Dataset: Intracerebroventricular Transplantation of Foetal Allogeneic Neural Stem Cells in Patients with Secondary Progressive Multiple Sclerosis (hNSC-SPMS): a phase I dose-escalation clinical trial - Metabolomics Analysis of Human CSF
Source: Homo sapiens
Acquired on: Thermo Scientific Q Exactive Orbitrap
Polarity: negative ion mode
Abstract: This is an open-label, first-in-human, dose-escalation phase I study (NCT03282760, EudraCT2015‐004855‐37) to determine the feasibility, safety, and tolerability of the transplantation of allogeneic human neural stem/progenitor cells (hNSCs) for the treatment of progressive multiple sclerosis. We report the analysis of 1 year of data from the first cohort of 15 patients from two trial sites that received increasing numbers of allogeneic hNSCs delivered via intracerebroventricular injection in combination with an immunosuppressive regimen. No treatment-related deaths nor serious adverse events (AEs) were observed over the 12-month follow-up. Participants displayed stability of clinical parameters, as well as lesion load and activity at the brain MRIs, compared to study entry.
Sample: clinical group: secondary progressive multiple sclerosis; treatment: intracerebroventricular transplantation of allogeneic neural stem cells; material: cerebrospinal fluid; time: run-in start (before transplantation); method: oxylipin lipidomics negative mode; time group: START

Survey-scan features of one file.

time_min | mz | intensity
4.03 | 359.0838 | 5.0e5
4.03 | 136.0466 | 4.6e5
4.03 | 313.6558 | 4.3e5
4.03 | 301.0407 | 3.4e5
4.04 | 312.4986 | 4.3e5
4.10 | 233.1544 | 5.4e5
4.12 | 299.0265 | 2.2e6
4.12 | 300.0256 | 4.1e5
4.15 | 257.1757 | 1.2e6
4.15 | 429.3009 | 4.3e5
4.15 | 325.1633 | 4.0e5
4.18 | 377.0037 | 2.4e6
4.18 | 449.0433 | 1.0e6
4.18 | 444.9912 | 3.7e5
4.22 | 299.0264 | 2.5e6
4.23 | 300.0255 | 4.6e5
4.23 | 301.0231 | 3.3e5
4.24 | 223.0278 | 2.5e7
4.24 | 224.0274 | 3.6e6
4.24 | 225.0249 | 2.7e6
4.25 | 315.2539 | 1.6e6
4.25 | 265.1478 | 2.8e6
4.27 | 297.1529 | 1.2e6
4.29 | 373.0451 | 4.0e6
4.29 | 419.0507 | 3.2e5
4.29 | 527.0204 | 3.1e5
4.31 | 431.0325 | 7.2e5
4.34 | 313.0785 | 2.6e7
4.34 | 359.0840 | 5.0e6
4.34 | 299.0264 | 1.5e6
4.34 | 316.0747 | 4.7e5
4.34 | 349.0552 | 4.5e5
4.34 | 241.0387 | 4.2e5
4.35 | 391.0194 | 4.7e5
4.36 | 419.3015 | 9.4e5
4.38 | 417.2857 | 8.4e5
4.40 | 165.0397 | 4.7e8
4.40 | 149.0083 | 2.7e8
4.40 | 166.0394 | 4.6e7
4.40 | 150.0080 | 2.7e7
4.40 | 209.0663 | 1.3e7
4.40 | 373.0450 | 4.9e6
4.40 | 387.0971 | 2.2e6
4.40 | 167.0190 | 2.1e6
4.40 | 165.2608 | 1.9e6
4.40 | 433.1024 | 1.4e6
4.40 | 419.0505 | 1.2e6
4.40 | 211.0456 | 1.2e6
4.40 | 210.0659 | 1.1e6
4.40 | 135.0470 | 9.6e5
4.40 | 164.8204 | 8.0e5
4.40 | 150.9877 | 7.4e5
4.40 | 371.0656 | 6.1e5
4.40 | 169.0336 | 6.0e5
4.40 | 420.0505 | 5.5e5
4.40 | 207.0872 | 4.5e5
4.40 | 147.0292 | 3.8e5
4.40 | 133.9846 | 3.7e5
4.40 | 153.0019 | 3.6e5
4.41 | 423.0737 | 2.3e6
4.41 | 164.8177 | 1.2e6
4.43 | 309.1740 | 3.6e5
4.44 | 375.0417 | 7.8e5
4.45 | 645.0658 | 3.2e5
4.47 | 389.0764 | 1.4e8
4.47 | 435.0817 | 6.7e7
4.47 | 449.0430 | 1.9e7
4.47 | 599.0600 | 1.0e7
4.47 | 671.0997 | 9.2e6
4.47 | 425.0532 | 8.7e6
4.47 | 521.0825 | 5.4e6
4.47 | 299.0264 | 3.6e6
4.47 | 495.0487 | 3.5e6
4.47 | 317.0368 | 3.1e6
4.47 | 377.0038 | 2.3e6
4.47 | 479.1080 | 2.2e6
4.47 | 393.0695 | 1.5e6
4.47 | 509.0093 | 1.2e6
4.47 | 345.0317 | 1.1e6
4.47 | 359.0841 | 9.4e5
4.47 | 112.9842 | 8.7e5
4.47 | 457.0641 | 8.5e5
4.47 | 304.9642 | 8.2e5
4.47 | 439.0756 | 8.2e5
4.47 | 423.0091 | 8.1e5
4.47 | 300.0255 | 7.4e5
4.47 | 743.1393 | 7.0e5
4.47 | 517.0301 | 7.0e5
4.47 | 493.1240 | 6.5e5
4.47 | 318.0358 | 6.1e5
4.47 | 585.0988 | 5.8e5
4.47 | 567.0882 | 5.7e5
4.47 | 429.0460 | 5.4e5
4.47 | 282.9945 | 4.9e5
4.47 | 581.0484 | 4.5e5
4.47 | 301.0232 | 4.3e5
4.47 | 347.0113 | 4.0e5
4.47 | 490.9998 | 4.0e5
4.47 | 232.9244 | 3.8e5
4.47 | 319.0332 | 3.8e5
4.47 | 453.0368 | 3.6e5
4.48 | 418.9583 | 4.4e5
4.48 | 375.0244 | 5.7e5
4.50 | 311.1687 | 3.1e6
4.51 | 419.3015 | 7.0e5
4.52 | 419.0507 | 4.0e6
4.55 | 277.1444 | 4.1e5
4.58 | 417.2858 | 1.2e6
4.59 | 419.3016 | 1.0e6
4.62 | 297.0471 | 6.8e6
4.62 | 298.0468 | 1.4e6
4.62 | 299.0438 | 9.3e5
4.62 | 315.0579 | 3.9e5
4.65 | 599.0602 | 2.2e6
4.65 | 509.0097 | 4.0e5
4.67 | 311.2018 | 1.3e6
4.73 | 325.1842 | 3.0e6
4.75 | 293.1794 | 5.9e5
4.77 | 523.0621 | 3.5e5
4.77 | 567.4379 | 3.4e5
4.79 | 439.0687 | 7.4e5
4.80 | 449.0975 | 3.6e6
4.80 | 331.0526 | 3.1e5
4.81 | 403.0920 | 2.1e7
4.82 | 223.3755 | 2.5e6
4.82 | 239.4452 | 1.7e6
4.82 | 165.2608 | 9.1e5
4.82 | 238.6776 | 8.7e5
4.82 | 497.0926 | 4.1e6
4.82 | 222.6820 | 3.1e6
4.82 | 223.3723 | 1.6e6
4.82 | 239.4416 | 1.1e6
4.82 | 164.8196 | 1.1e6
4.82 | 116.9272 | 7.6e5
4.82 | 210.0659 | 4.6e5
4.82 | 100.9322 | 4.4e5
4.82 | 223.6794 | 3.8e5
4.82 | 377.2728 | 3.7e5
4.82 | 224.6745 | 3.3e5
4.82 | 239.6697 | 3.2e5
4.83 | 223.0278 | 4.8e8
4.83 | 239.0592 | 3.4e8
4.83 | 165.0398 | 1.5e8
4.83 | 149.0084 | 6.9e7
4.83 | 224.0273 | 6.2e7
4.83 | 225.0248 | 4.8e7
4.83 | 240.0587 | 4.7e7
4.83 | 241.0563 | 3.6e7
4.83 | 166.0394 | 1.6e7
4.83 | 150.0080 | 6.9e6
4.83 | 209.0665 | 3.2e6
4.83 | 222.6782 | 1.2e6
4.83 | 211.0457 | 9.1e5
4.83 | 283.0857 | 8.2e5
4.83 | 167.0191 | 6.7e5
4.83 | 150.9877 | 3.9e5
4.83 | 206.9960 | 3.9e5
4.83 | 507.1211 | 8.6e6
4.83 | 165.2630 | 4.1e5
4.83 | 501.0872 | 3.5e5
4.84 | 285.0649 | 1.3e6
4.84 | 238.6713 | 8.5e5
4.84 | 421.1868 | 5.2e5
4.84 | 164.8172 | 4.6e5
4.84 | 373.0449 | 2.1e7
4.84 | 463.0955 | 1.8e6
4.84 | 499.0717 | 1.5e6
4.84 | 509.1001 | 1.4e6
4.84 | 301.0055 | 1.3e6
4.84 | 419.0506 | 6.8e5
4.84 | 228.9655 | 5.5e5
4.84 | 445.0844 | 4.8e5
4.84 | 553.1268 | 3.4e5
4.85 | 343.0525 | 5.5e5
4.85 | 441.0324 | 5.0e5
4.87 | 297.0470 | 6.3e6
4.87 | 433.1025 | 1.6e6
4.87 | 298.0461 | 1.2e6
4.87 | 299.0436 | 9.0e5
4.88 | 299.0264 | 7.1e5
4.90 | 447.0639 | 1.8e6
4.90 | 493.0694 | 4.5e5
4.95 | 373.0451 | 6.0e6
4.95 | 599.0600 | 7.0e5
4.95 | 463.0954 | 4.8e5
4.95 | 540.3307 | 4.1e5
4.95 | 301.0057 | 3.6e5
4.95 | 509.1004 | 3.2e5
4.95 | 499.0720 | 3.2e5
4.97 | 447.0640 | 1.7e6
4.97 | 493.0695 | 9.6e5
4.97 | 567.4378 | 3.5e5
4.98 | 339.1998 | 1.6e6
4.99 | 371.0658 | 2.1e6
5.01 | 387.0973 | 1.9e6
5.01 | 433.1026 | 9.3e5
5.02 | 373.0452 | 4.4e6
5.04 | 225.0072 | 1.1e6
5.09 | 493.0695 | 3.9e6
5.10 | 575.0701 | 1.9e6
